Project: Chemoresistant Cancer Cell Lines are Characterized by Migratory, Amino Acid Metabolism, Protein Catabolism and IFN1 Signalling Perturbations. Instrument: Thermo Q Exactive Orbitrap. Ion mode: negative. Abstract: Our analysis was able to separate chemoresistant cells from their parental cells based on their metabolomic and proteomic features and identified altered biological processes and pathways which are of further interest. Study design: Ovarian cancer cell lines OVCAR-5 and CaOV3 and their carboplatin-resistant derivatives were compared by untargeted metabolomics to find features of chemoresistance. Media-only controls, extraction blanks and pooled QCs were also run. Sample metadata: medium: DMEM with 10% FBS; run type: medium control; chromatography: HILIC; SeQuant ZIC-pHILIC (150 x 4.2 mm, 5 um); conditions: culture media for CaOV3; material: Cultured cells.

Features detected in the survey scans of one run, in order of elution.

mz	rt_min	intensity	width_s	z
205.7947	0.16	3.9e5	5	-
294.8190	0.16	3.3e5	6	-
203.7974	0.16	3.1e5	6	-
203.8081	0.16	2.0e5	6	-
185.8953	0.16	1.9e5	8	-
296.8181	0.16	1.8e5	5	-
481.6572	0.21	3.7e5	46	-
185.8746	0.21	3.1e5	8	-
294.8261	0.21	2.1e5	5	-
207.8649	0.21	1.9e5	15	-
203.8023	0.24	2.0e5	5	-
205.8577	0.24	1.9e5	5	-
205.7996	0.25	2.2e5	5	-
203.8596	0.25	1.7e5	15	-
385.7216	0.28	1.9e5	11	-
205.7948	0.33	2.5e5	6	-
203.7975	0.33	2.3e5	6	-
294.7010	0.33	1.8e5	6	-
89.0242	0.36	1.6e6	19	-
203.8184	0.36	2.2e5	20	-
583.5240	0.40	1.8e5	15	-
205.8479	0.48	3.3e5	11	-
275.8033	0.51	2.2e5	4	-
294.7296	0.53	3.2e5	17	-
203.8013	0.54	2.3e5	9	-
294.7083	0.54	1.9e5	6	-
741.4250	0.60	1.8e5	24	-
294.8190	0.62	3.2e5	5	-
205.8055	0.62	2.0e5	6	-
296.8177	0.62	2.0e5	5	-
319.7851	0.63	2.1e5	17	-
203.8080	0.63	2.0e5	8	-
477.6609	0.63	1.9e5	70	-
188.9389	0.68	1.8e5	18	-
564.5620	0.72	2.2e5	18	-
391.6888	0.72	1.8e5	116	-
739.4285	0.74	2.0e5	42	-
310.7940	0.77	1.8e5	41	-
218.7928	0.78	2.0e5	31	-
313.7330	0.80	1.8e5	107	-
203.8183	0.81	2.1e5	15	-
396.6581	0.81	2.0e5	15	-
123.8969	0.84	1.7e5	5	-
294.7297	0.86	3.3e5	14	-
583.5242	0.86	2.7e5	14	-
205.8056	0.86	2.2e5	27	-
294.7197	0.86	2.0e5	8	-
292.8207	0.86	2.0e5	11	-
205.7947	0.88	3.3e5	11	-
203.7974	0.88	2.4e5	11	-
205.8479	0.91	4.1e5	11	-
294.8193	0.91	3.3e5	11	-
207.8632	0.91	1.8e5	12	-
197.8698	0.91	1.8e5	17	-
292.7031	0.91	1.7e5	6	-
89.0242	0.94	1.4e6	22	-
203.8140	0.95	3.3e5	24	-
185.8849	1.06	1.8e5	19	-
294.8185	1.10	1.8e5	7	-
483.5939	1.12	2.1e5	68	-
214.8592	1.12	1.8e5	57	-
205.8160	1.13	3.1e5	53	-
203.8185	1.13	2.6e5	41	-
205.8578	1.13	2.0e5	6	-
171.1024	1.15	1.7e5	92	-
298.1894	1.16	2.1e5	12	-
221.1541	1.16	1.8e5	17	-
204.8977	1.19	2.1e5	83	-
321.6959	1.19	1.9e5	11	-
205.8000	1.24	1.9e5	5	-
203.8024	1.24	1.8e5	10	-
294.7097	1.24	1.7e5	9	-
89.0242	1.30	1.4e6	11	-
132.9291	1.30	1.7e5	13	-
96.9695	1.32	3.9e5	82	-
323.6935	1.35	1.9e5	23	-
309.1727	1.36	1.8e5	36	-
321.6962	1.36	1.8e5	13	-
205.7937	1.36	1.7e5	13	-
184.9675	1.41	1.8e5	73	-
294.8280	1.45	2.2e5	6	-
260.8497	1.48	2.0e5	11	-
123.8969	1.48	1.8e5	9	-
154.0869	1.50	1.8e5	51	-
551.2699	1.54	1.8e5	6	-
307.7254	1.57	1.9e5	26	-
298.1894	1.57	1.8e5	6	-
139.9173	1.60	2.1e5	6	-
569.5539	1.60	1.9e5	86	-
214.8592	1.60	1.9e5	74	-
205.7943	1.66	2.4e5	6	-
89.0241	1.68	1.6e6	4	-
396.6580	1.69	1.8e5	15	-
322.7727	1.71	1.9e5	47	-
453.3343	1.71	1.8e5	116	-
294.1791	1.71	1.8e5	71	-
139.9172	1.73	2.2e5	13	-
294.7297	1.76	3.5e5	19	-
477.6277	1.76	3.3e5	10	-
252.8149	1.76	1.7e5	18	-
89.0242	1.77	1.4e6	11	-
236.7586	1.77	1.8e5	76	-
128.0350	1.77	1.7e5	90	-
471.6339	1.79	2.1e5	43	-
294.7920	1.80	2.3e5	21	-
294.7093	1.80	1.8e5	14	-
205.8001	1.83	1.9e5	6	-
583.5238	1.88	1.8e5	26	-
741.4251	1.91	2.1e5	77	-
205.8116	1.92	4.1e5	54	-
294.7296	1.92	3.5e5	41	-
294.8192	1.94	2.4e5	7	-
188.9388	1.94	1.8e5	82	-
392.6631	1.95	3.1e5	11	-
98.9666	1.97	1.9e5	63	-
309.1728	1.98	1.8e5	51	-
207.8642	2.00	1.9e5	13	-
205.8056	2.04	2.7e5	19	-
228.8290	2.07	2.0e5	31	-
205.8001	2.09	2.1e5	10	-
205.8578	2.09	2.0e5	22	-
89.0242	2.10	1.6e6	17	-
329.2688	2.10	2.0e5	4	-
236.7584	2.10	1.8e5	18	-
205.8161	2.15	3.3e5	14	-
391.6887	2.15	1.9e5	52	-
205.7940	2.17	1.8e5	5	-
294.8192	2.20	2.3e5	8	-
167.0575	2.20	2.1e5	46	-
218.7927	2.20	1.9e5	77	-
294.7925	2.21	2.0e5	23	-
203.8140	2.23	3.5e5	78	-
496.5890	2.24	2.6e5	178	-
205.7993	2.30	2.3e5	8	-
203.8021	2.30	2.2e5	8	-
294.7095	2.30	1.7e5	6	-
100.9853	2.36	6.8e5	51	-
329.2690	2.39	2.1e5	18	-
481.5952	2.39	1.7e5	15	-
294.7192	2.42	2.1e5	9	-
203.7974	2.42	2.0e5	8	-
467.6606	2.42	1.8e5	28	-
205.7946	2.44	2.1e5	9	-
294.8193	2.44	2.0e5	9	-
396.6577	2.44	1.9e5	11	-
89.0242	2.45	1.5e6	34	-
205.8116	2.47	4.0e5	36	-
302.7958	2.53	1.8e5	15	-
205.8478	2.54	4.1e5	6	-
205.8577	2.54	1.9e5	8	-
205.7996	2.56	2.5e5	8	-
207.8642	2.56	2.1e5	13	-
294.7090	2.56	1.8e5	9	-
180.9176	2.56	1.8e5	30	-
205.8670	2.57	6.5e5	16	-
294.8284	2.57	2.0e5	9	-
490.5954	2.64	6.7e5	20	-
579.5270	2.68	2.1e5	19	-
307.7256	2.68	2.0e5	44	-
203.8595	2.68	1.9e5	7	-
115.0397	2.70	1.8e5	6	-
218.7926	2.73	1.9e5	23	-
204.8977	2.74	1.7e5	39	-
371.2179	2.76	3.5e5	69	-
294.7191	2.76	1.9e5	11	-
205.7945	2.77	2.7e5	5	-
294.8189	2.77	2.3e5	10	-
203.7966	2.77	2.1e5	8	-
294.7924	2.77	2.1e5	26	-
205.8056	2.80	2.1e5	15	-
313.7329	2.80	2.0e5	16	-
583.5232	2.80	1.8e5	31	-
214.8591	2.82	1.8e5	16	-
89.0242	2.83	1.6e6	25	-
234.8492	2.83	2.3e5	30	-
185.1052	2.85	2.9e5	40	-
252.8150	2.85	1.7e5	10	-
739.4283	2.86	2.0e5	18	-
277.8362	2.86	2.0e5	22	-
205.8116	2.88	3.8e5	20	-
292.7328	2.88	2.4e5	59	-
319.7853	2.88	2.0e5	26	-
205.8001	2.89	2.0e5	7	-
197.8699	2.89	1.8e5	55	-
146.0537	2.89	1.7e5	84	-
321.7839	2.91	2.4e5	17	-
471.6344	2.91	2.0e5	52	-
203.8184	2.91	1.9e5	13	-
298.1896	2.92	1.7e5	7	-
325.6670	2.98	2.9e5	6	-
135.0449	2.98	1.8e5	15	-
332.1733	3.00	1.5e6	9	2
791.5338	3.00	2.4e5	4	-
279.1262	3.00	2.3e5	5	-
286.1346	3.02	4.7e5	7	-
456.6617	3.02	3.0e5	24	-
649.1237	3.02	2.1e5	5	-
272.1191	3.03	1.6e6	12	-
567.5561	3.03	8.1e5	60	-
186.9053	3.03	7.3e5	11	-
